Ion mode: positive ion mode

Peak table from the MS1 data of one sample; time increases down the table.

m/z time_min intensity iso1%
381.741 10.61 2.0e4 48
605.548 10.61 2.0e4 36
731.599 10.61 2.0e4 -
463.741 10.61 1.9e4 -
601.517 10.61 1.9e4 34
689.558 10.61 1.8e4 64
408.770 10.61 1.8e4 41
477.756 10.61 1.8e4 -
822.634 10.61 1.7e4 44
385.752 10.61 1.6e4 -
339.219 10.61 1.5e4 -
497.197 10.61 1.5e4 -
629.544 10.61 1.5e4 -
410.761 10.61 1.4e4 -
336.219 10.61 1.4e4 -
738.526 10.61 1.3e4 -
331.845 10.61 1.2e4 -
426.792 10.61 1.2e4 -
637.556 10.61 1.1e4 -
382.748 10.61 1.1e4 -
613.550 10.61 1.0e4 -
784.061 10.61 1.0e4 -
522.357 10.61 9.5e3 -
806.083 10.61 9.5e3 -
384.789 10.61 9.5e3 -
422.231 10.61 9.4e3 -
476.307 10.61 9.3e3 -
625.513 10.61 8.9e3 -
387.774 10.61 8.4e3 -
802.513 10.61 8.4e3 72
548.404 10.61 8.2e3 -
360.222 10.61 8.2e3 -
747.032 10.61 8.1e3 -
599.498 10.61 7.8e3 -
417.792 10.61 7.5e3 -
484.282 10.61 7.4e3 -
438.245 10.61 7.3e3 -
423.229 10.61 7.2e3 -
423.737 10.61 7.2e3 -
240.965 10.61 6.4e3 -
840.650 10.61 6.4e3 -
415.235 10.61 6.2e3 -
451.741 10.61 5.9e3 -
502.497 10.61 5.9e3 -
653.545 10.61 5.9e3 -
377.739 10.61 5.8e3 -
496.340 10.61 4.9e3 -
271.916 10.61 4.1e4 -
594.490 10.61 3.5e4 -
392.283 10.61 3.4e4 -
730.523 10.61 3.3e4 -
343.287 10.61 3.1e4 43
407.759 10.61 2.9e4 49
379.251 10.61 2.0e4 -
611.538 10.61 1.9e4 46
575.501 10.61 1.9e4 -
426.318 10.61 1.4e4 -
425.784 10.61 1.4e4 -
401.284 10.61 1.4e4 -
390.775 10.61 1.3e4 71
370.750 10.61 1.3e4 -
394.750 10.61 1.3e4 59
526.293 10.61 1.3e4 -
383.785 10.61 1.3e4 -
143.981 10.61 1.0e4 -
369.740 10.61 8.7e3 -
484.287 10.61 7.0e3 -
651.532 10.61 6.9e3 -
294.834 10.61 6.8e3 -
585.522 10.61 6.7e3 -
471.722 10.61 6.1e3 -
403.754 10.62 2.3e4 59
379.256 10.62 1.9e4 -
100.957 10.62 1.7e4 -
242.913 10.62 1.2e4 -
299.888 10.62 1.1e4 -
288.920 10.62 1.1e4 -
335.169 10.62 9.4e3 -
481.232 10.62 8.5e3 -
421.227 10.62 7.6e3 -
370.250 10.62 6.8e3 -
98.962 10.62 3.9e4 -
165.986 10.62 3.1e4 -
124.957 10.62 1.9e4 -
215.927 10.62 6.3e3 -
943.397 10.63 3.9e4 -
163.992 10.63 2.1e4 -
941.389 10.63 1.5e4 -
971.419 10.63 1.5e4 -
969.417 10.63 1.3e4 -
946.400 10.63 9.6e3 -
167.986 10.63 7.9e3 -
108.961 10.63 6.2e3 -
973.424 10.63 5.6e3 -
189.113 10.63 4.8e3 -
241.884 10.63 2.9e4 -
225.911 10.63 2.7e4 21
369.350 10.63 1.6e4 29
133.928 10.63 1.3e4 -
126.970 10.63 1.2e4 -
182.961 10.63 1.0e4 -
127.966 10.63 6.8e3 -
266.935 10.63 5.2e3 -
245.914 10.63 5.2e3 -
131.930 10.64 3.0e4 -
174.954 10.64 2.4e4 -
90.509 10.64 2.1e4 -
247.167 10.64 1.9e4 -
278.891 10.64 1.2e4 -
197.918 10.64 9.7e3 -
238.943 10.64 9.2e3 -
165.113 10.64 9.1e3 -
163.098 10.64 8.9e3 -
99.513 10.64 8.3e3 -
156.985 10.64 7.9e3 -
148.087 10.64 6.7e3 -
117.959 10.64 5.9e3 -
90.507 10.64 2.2e4 -
111.984 10.64 1.9e4 -
115.963 10.64 1.6e4 -
186.956 10.64 1.0e4 -
91.505 10.64 9.8e3 -
149.082 10.64 6.8e3 -
237.862 10.64 6.5e3 -
101.951 10.64 5.9e3 -
201.974 10.64 5.3e3 -
209.939 10.64 4.9e3 -
125.083 10.65 1.3e4 -
259.895 10.66 5.5e3 -
215.924 10.66 4.9e3 -
81.522 10.66 2.7e4 -
118.065 10.66 1.4e4 -
303.884 10.66 7.2e3 -
89.508 10.67 3.6e4 -
68.994 10.67 1.2e4 -
61.008 10.67 9.8e3 -
149.957 10.67 7.3e3 -
273.955 10.67 5.6e3 -
112.956 10.67 2.9e4 -
247.894 10.67 1.9e4 -
248.900 10.67 6.7e3 -
189.962 10.67 5.5e3 -
123.040 10.68 1.6e4 -
275.888 10.68 1.6e4 -
258.887 10.68 1.3e4 -
276.899 10.68 8.4e3 -
169.977 10.68 2.9e4 -
392.815 10.68 1.2e4 -
347.817 10.68 8.2e3 -
219.899 10.69 3.2e4 -
156.041 10.69 8.9e3 -
82.014 10.69 7.9e3 -
256.951 10.69 4.8e3 -
260.925 10.70 2.3e4 -
167.013 10.70 2.2e4 -
244.946 10.70 5.5e3 -
89.941 10.70 5.1e3 -
154.005 10.70 5.1e3 -
297.874 10.71 9.1e3 24
272.933 10.71 8.0e3 -
236.939 10.71 1.1e4 -
176.971 10.71 8.0e3 -
237.907 10.71 6.8e3 -
73.532 10.72 5.3e3 -
208.945 10.74 3.4e4 -
171.993 10.74 1.5e4 -
151.035 10.74 6.3e3 19
148.977 10.75 6.5e3 -
165.047 10.75 4.9e3 -
302.927 10.79 8.1e3 -
261.895 10.81 5.7e3 -
279.092 10.82 7.7e3 -
218.974 10.83 1.4e4 -
98.513 10.84 7.0e3 -
276.895 10.84 8.6e3 -
276.899 10.87 9.2e3 -
114.966 10.89 1.2e4 -
318.898 10.89 9.2e3 -
248.900 10.89 5.9e3 -
129.953 10.90 7.1e3 -
234.946 10.91 8.2e3 -
307.905 10.92 5.7e3 -
195.959 10.92 5.7e3 -
166.469 10.92 4.9e3 -
277.870 10.93 5.0e3 -
155.991 10.94 5.5e3 -
234.946 10.94 7.5e3 -
259.895 10.95 1.0e4 -
261.898 10.95 5.9e3 -
334.871 10.96 6.6e3 -
277.867 10.96 4.9e3 -
276.895 10.96 9.2e3 -
126.956 10.97 9.2e3 -
145.956 10.98 5.6e3 -
260.925 10.99 5.5e3 -
323.879 11.00 5.3e3 -
88.952 11.00 2.4e4 -
77.039 11.00 1.3e4 -
88.022 11.00 1.3e4 -
131.085 11.00 1.1e4 -
280.097 11.00 9.8e3 -
350.835 11.00 8.8e3 -
368.846 11.00 7.6e3 -
187.927 11.00 5.2e3 -
287.888 11.01 2.0e4 -
200.995 11.01 1.1e4 -
218.974 11.01 9.7e3 -
255.942 11.02 1.1e4 -
234.949 11.03 6.7e3 -
142.081 11.05 1.0e4 -
115.978 11.05 5.3e3 -
261.898 11.06 5.4e3 -
260.922 11.06 5.3e3 -
97.968 11.08 2.0e4 -
142.965 11.10 1.2e4 -
218.977 11.10 7.1e3 -
260.925 11.12 5.2e3 -
305.899 11.13 5.0e3 -
218.977 11.15 6.0e3 -
260.922 11.17 5.3e3 -
142.965 11.18 1.2e4 -
259.895 11.21 5.6e3 -
355.041 11.21 4.9e3 31
236.942 11.21 7.2e3 -
142.973 11.33 1.2e4 -
273.951 11.37 1.3e4 -
142.976 11.40 1.1e4 -
236.070 11.49 3.6e4 -
257.979 11.49 4.8e3 -
241.980 11.50 3.5e4 -
77.038 11.50 2.1e4 -
198.940 11.50 1.8e4 -
100.112 11.50 1.3e4 -
88.022 11.50 1.3e4 -
231.908 11.50 1.1e4 -
350.834 11.50 1.0e4 -
280.095 11.50 7.4e3 -
255.942 11.51 9.7e3 -
236.073 11.55 3.7e4 -
279.092 11.58 5.3e3 -
273.955 11.64 1.3e4 -
257.979 11.66 5.3e3 -
232.927 11.70 5.5e3 -
257.975 11.70 5.4e3 -
236.070 11.71 4.0e4 -
232.927 11.74 5.7e3 -
255.945 11.75 8.0e3 -
231.907 11.76 5.0e3 -
273.951 11.78 1.3e4 -
236.939 11.81 6.0e3 -
257.979 11.84 5.6e3 -
273.955 11.85 1.3e4 -
230.893 11.85 7.5e3 -
279.096 11.85 5.5e3 -
279.092 11.87 5.3e3 -
232.930 11.88 5.2e3 -
187.054 11.94 4.8e3 -
255.942 11.95 8.0e3 -
